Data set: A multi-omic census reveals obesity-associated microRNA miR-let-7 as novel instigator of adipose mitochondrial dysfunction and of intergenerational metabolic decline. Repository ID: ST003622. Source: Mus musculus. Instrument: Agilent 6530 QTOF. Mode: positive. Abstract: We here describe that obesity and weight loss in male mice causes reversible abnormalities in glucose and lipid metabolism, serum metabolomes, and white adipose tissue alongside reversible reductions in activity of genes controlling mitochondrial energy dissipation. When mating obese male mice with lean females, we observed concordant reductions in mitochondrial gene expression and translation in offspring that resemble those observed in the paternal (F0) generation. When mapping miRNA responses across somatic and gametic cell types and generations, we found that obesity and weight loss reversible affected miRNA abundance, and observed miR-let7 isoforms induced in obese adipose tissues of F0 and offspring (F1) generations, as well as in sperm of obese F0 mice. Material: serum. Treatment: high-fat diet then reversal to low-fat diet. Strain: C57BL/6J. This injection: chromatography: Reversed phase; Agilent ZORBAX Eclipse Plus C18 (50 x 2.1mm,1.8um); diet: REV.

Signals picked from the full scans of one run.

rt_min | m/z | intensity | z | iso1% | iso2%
5.36 | 246.243 | 2.5e3 | - | - | -
5.36 | 205.083 | 2.2e3 | - | - | -
5.37 | 114.067 | 1.1e3 | - | - | -
5.37 | 791.372 | 1.1e3 | - | - | -
5.37 | 461.154 | 8.8e2 | - | - | -
5.37 | 404.711 | 2.8e3 | 2 | 48 | -
5.37 | 808.409 | 2.7e3 | 1 | 45 | -
5.37 | 813.362 | 2.1e3 | 1 | 42 | -
5.37 | 407.186 | 1.9e3 | - | - | -
5.37 | 200.129 | 1.5e3 | - | - | -
5.37 | 116.071 | 1.3e3 | - | - | -
5.38 | 682.295 | 7.5e2 | - | - | -
5.39 | 426.721 | 1.5e3 | - | - | -
5.39 | 182.984 | 1.4e3 | - | - | -
5.39 | 118.086 | 1.0e3 | - | - | -
5.39 | 429.198 | 9.1e2 | - | - | -
5.40 | 252.158 | 3.9e3 | - | - | -
5.40 | 212.165 | 1.6e3 | - | - | -
5.40 | 151.111 | 1.0e3 | - | - | -
5.42 | 140.068 | 8.6e2 | - | - | -
5.43 | 133.086 | 3.6e3 | - | - | -
5.43 | 77.039 | 3.0e3 | - | - | -
5.43 | 89.060 | 1.6e3 | - | - | -
5.43 | 139.076 | 9.2e2 | - | - | -
5.43 | 281.175 | 7.8e2 | - | - | -
5.44 | 158.002 | 1.4e3 | - | - | -
5.45 | 274.184 | 1.6e3 | - | - | -
5.45 | 676.335 | 9.5e2 | - | - | -
5.45 | 588.273 | 9.4e2 | - | - | -
5.45 | 461.155 | 7.5e2 | - | - | -
5.46 | 122.054 | 2.6e3 | - | - | -
5.46 | 304.026 | 2.5e3 | - | - | -
5.46 | 358.128 | 8.3e2 | - | - | -
5.46 | 585.271 | 2.2e3 | - | - | -
5.46 | 483.193 | 1.5e3 | - | - | -
5.46 | 253.045 | 1.4e3 | - | - | -
5.46 | 345.050 | 9.8e2 | - | - | -
5.48 | 793.335 | 1.1e3 | 1 | 57 | -
5.48 | 155.053 | 9.3e2 | - | - | -
5.48 | 163.040 | 8.7e2 | - | - | -
5.48 | 105.045 | 8.5e2 | - | - | -
5.49 | 200.164 | 1.2e3 | - | - | -
5.50 | 202.143 | 3.1e3 | - | - | -
5.50 | 114.126 | 8.6e2 | - | - | -
5.50 | 241.107 | 2.2e3 | - | - | -
5.50 | 205.086 | 1.6e3 | - | - | -
5.51 | 147.079 | 9.9e2 | - | - | -
5.51 | 103.053 | 8.3e2 | - | - | -
5.52 | 89.060 | 2.0e3 | - | - | -
5.52 | 190.085 | 1.3e3 | - | - | -
5.53 | 207.064 | 2.1e3 | - | - | -
5.54 | 93.069 | 6.7e2 | - | - | -
5.54 | 623.242 | 2.9e3 | - | - | -
5.54 | 200.236 | 1.8e3 | - | - | -
5.55 | 285.133 | 2.0e3 | - | - | -
5.55 | 177.110 | 8.9e2 | - | - | -
5.55 | 265.042 | 6.9e2 | - | - | -
5.56 | 483.196 | 6.9e2 | - | - | -
5.56 | 227.126 | 7.4e2 | - | - | -
5.58 | 182.983 | 1.8e3 | - | - | -
5.58 | 373.124 | 8.2e2 | - | - | -
5.59 | 158.005 | 8.2e2 | - | - | -
5.59 | 147.076 | 7.4e2 | - | - | -
5.60 | 395.166 | 3.9e3 | 1 | 25 | -
5.60 | 573.267 | 3.5e3 | - | - | -
5.61 | 535.312 | 1.7e3 | - | - | -
5.61 | 300.290 | 1.2e3 | - | - | -
5.61 | 434.239 | 4.0e3 | 1 | 23 | -
5.61 | 358.127 | 3.7e3 | 1 | 22 | -
5.61 | 601.318 | 3.2e3 | 1 | 27 | -
5.61 | 439.189 | 2.6e3 | 1 | 21 | -
5.61 | 374.100 | 1.1e3 | - | - | -
5.62 | 294.141 | 1.0e3 | - | - | -
5.62 | 234.114 | 7.4e2 | - | - | -
5.62 | 478.265 | 2.7e3 | - | - | -
5.62 | 684.414 | 1.8e3 | - | - | -
5.62 | 571.255 | 7.2e2 | - | - | -
5.63 | 367.175 | 1.3e3 | - | - | -
5.63 | 338.164 | 1.1e3 | - | - | -
5.63 | 227.125 | 9.6e2 | - | - | -
5.63 | 158.001 | 8.1e2 | - | - | -
5.64 | 235.100 | 2.3e3 | - | - | -
5.64 | 522.288 | 1.4e3 | - | - | -
5.64 | 483.212 | 1.4e3 | - | - | -
5.64 | 527.234 | 1.1e3 | - | - | -
5.64 | 235.096 | 1.9e3 | - | - | -
5.64 | 522.293 | 1.3e3 | - | - | -
5.64 | 407.173 | 9.6e2 | - | - | -
5.65 | 169.121 | 1.7e3 | - | - | -
5.65 | 158.962 | 7.9e2 | - | - | -
5.65 | 191.104 | 2.5e3 | - | - | -
5.65 | 277.143 | 1.0e3 | - | - | -
5.65 | 151.110 | 9.2e2 | - | - | -
5.65 | 593.235 | 7.1e2 | - | - | -
5.66 | 130.049 | 8.3e2 | - | - | -
5.66 | 451.191 | 7.8e2 | - | - | -
5.66 | 205.086 | 7.3e2 | - | - | -
5.67 | 149.023 | 1.6e3 | - | - | -
5.67 | 209.082 | 1.2e3 | - | - | -
5.67 | 483.201 | 9.0e2 | - | - | -
5.67 | 534.305 | 8.3e2 | - | - | -
5.68 | 314.305 | 1.3e3 | - | - | -
5.69 | 121.139 | 1.8e3 | - | - | -
5.69 | 106.085 | 7.6e2 | - | - | -
5.70 | 227.127 | 7.5e2 | - | - | -
5.71 | 373.271 | 1.8e3 | - | - | -
5.71 | 337.166 | 1.7e3 | - | - | -
5.71 | 230.247 | 3.2e3 | - | - | -
5.72 | 237.051 | 1.0e3 | - | - | -
5.72 | 147.080 | 9.2e2 | - | - | -
5.72 | 508.314 | 8.4e2 | - | - | -
5.72 | 527.226 | 8.0e2 | - | - | -
5.72 | 290.269 | 3.9e3 | 1 | 21 | -
5.72 | 534.316 | 2.6e3 | - | - | -
5.73 | 255.157 | 1.1e3 | - | - | -
5.73 | 223.985 | 1.0e3 | - | - | -
5.73 | 233.175 | 9.1e2 | - | - | -
5.73 | 235.096 | 8.8e2 | - | - | -
5.75 | 320.186 | 3.0e3 | 1 | 22 | -
5.75 | 393.156 | 1.3e3 | - | - | -
5.75 | 388.196 | 8.7e2 | - | - | -
5.75 | 342.171 | 1.1e3 | - | - | -
5.75 | 185.114 | 9.0e2 | - | - | -
5.75 | 81.520 | 6.8e2 | - | - | -
5.76 | 140.068 | 2.1e3 | - | - | -
5.76 | 293.138 | 1.2e3 | - | - | -
5.76 | 328.322 | 1.1e3 | - | - | -
5.76 | 236.161 | 1.0e3 | - | - | -
5.76 | 97.967 | 8.2e2 | - | - | -
5.77 | 342.166 | 1.0e3 | - | - | -
5.77 | 214.181 | 9.4e2 | - | - | -
5.78 | 136.049 | 1.0e3 | - | - | -
5.78 | 105.953 | 9.3e2 | - | - | -
5.79 | 141.958 | 3.1e3 | - | - | -
5.80 | 200.237 | 2.1e3 | - | - | -
5.80 | 90.507 | 8.0e2 | - | - | -
5.80 | 442.334 | 7.4e2 | - | - | -
5.80 | 182.984 | 1.9e3 | - | - | -
5.81 | 420.263 | 1.0e3 | - | - | -
5.81 | 263.121 | 9.7e2 | - | - | -
5.81 | 158.002 | 7.7e2 | - | - | -
5.82 | 223.168 | 1.4e3 | - | - | -
5.82 | 442.317 | 8.1e2 | - | - | -
5.82 | 223.988 | 7.4e2 | - | - | -
5.82 | 125.986 | 1.5e3 | - | - | -
5.83 | 158.963 | 1.0e3 | - | - | -
5.83 | 167.012 | 6.7e2 | - | - | -
5.83 | 304.283 | 1.0e3 | - | - | -
5.83 | 593.228 | 7.3e2 | - | - | -
5.84 | 276.161 | 1.7e3 | - | - | -
5.85 | 272.258 | 2.3e3 | - | - | -
5.85 | 381.188 | 1.2e3 | 1 | 29 | -
5.85 | 90.506 | 1.0e3 | - | - | -
5.85 | 249.111 | 9.8e2 | - | - | -
5.85 | 227.123 | 7.1e2 | - | - | -
5.86 | 391.285 | 9.6e2 | - | - | -
5.86 | 299.111 | 3.9e3 | - | - | -
5.86 | 242.283 | 9.4e2 | - | - | -
5.86 | 420.256 | 7.7e2 | - | - | -
5.87 | 240.230 | 1.2e3 | - | - | -
5.88 | 223.169 | 8.1e2 | - | - | -
5.89 | 175.075 | 7.2e2 | - | - | -
5.89 | 121.139 | 2.0e3 | - | - | -
5.89 | 121.170 | 1.1e3 | - | - | -
5.90 | 471.175 | 9.8e2 | - | - | -
5.91 | 684.167 | 1.2e3 | 1 | 67 | -
5.91 | 451.196 | 1.3e3 | - | - | -
5.92 | 352.224 | 3.3e3 | - | - | -
5.92 | 420.309 | 1.0e3 | - | - | -
5.93 | 537.188 | 1.2e3 | - | - | -
5.93 | 332.203 | 9.6e2 | - | - | -
5.94 | 274.195 | 1.7e3 | - | - | -
5.95 | 274.143 | 3.4e3 | 1 | 19 | -
5.95 | 89.507 | 1.6e3 | - | - | -
5.96 | 274.145 | 2.8e3 | 1 | 23 | -
5.96 | 603.193 | 2.2e3 | - | - | -
5.96 | 515.203 | 1.7e3 | - | - | -
5.96 | 276.158 | 9.2e2 | - | - | -
5.96 | 213.150 | 1.4e3 | - | - | -
5.97 | 575.145 | 7.8e2 | - | - | -
5.97 | 219.139 | 6.7e2 | - | - | -
5.98 | 302.140 | 1.9e3 | - | - | -
5.98 | 339.180 | 1.6e3 | - | - | -
5.98 | 332.207 | 8.3e2 | - | - | -
5.99 | 448.254 | 2.4e3 | 1 | 23 | -
5.99 | 524.370 | 1.6e3 | - | - | -
5.99 | 223.095 | 1.2e3 | - | - | -
5.99 | 149.024 | 1.2e3 | - | - | -
5.99 | 560.217 | 7.1e2 | - | - | -
6.00 | 404.228 | 4.0e3 | - | - | -
6.00 | 227.125 | 9.7e2 | - | - | -
6.00 | 223.988 | 8.9e2 | - | - | -
6.00 | 584.266 | 8.7e2 | - | - | -
6.00 | 173.080 | 6.7e2 | - | - | -
6.01 | 583.253 | 2.0e3 | - | - | -
6.01 | 619.169 | 1.6e3 | 1 | 35 | -
6.01 | 581.215 | 1.4e3 | - | - | -
6.01 | 361.200 | 1.0e3 | - | - | -
6.01 | 365.159 | 2.2e3 | 1 | 21 | -
6.01 | 368.207 | 1.0e3 | - | - | -
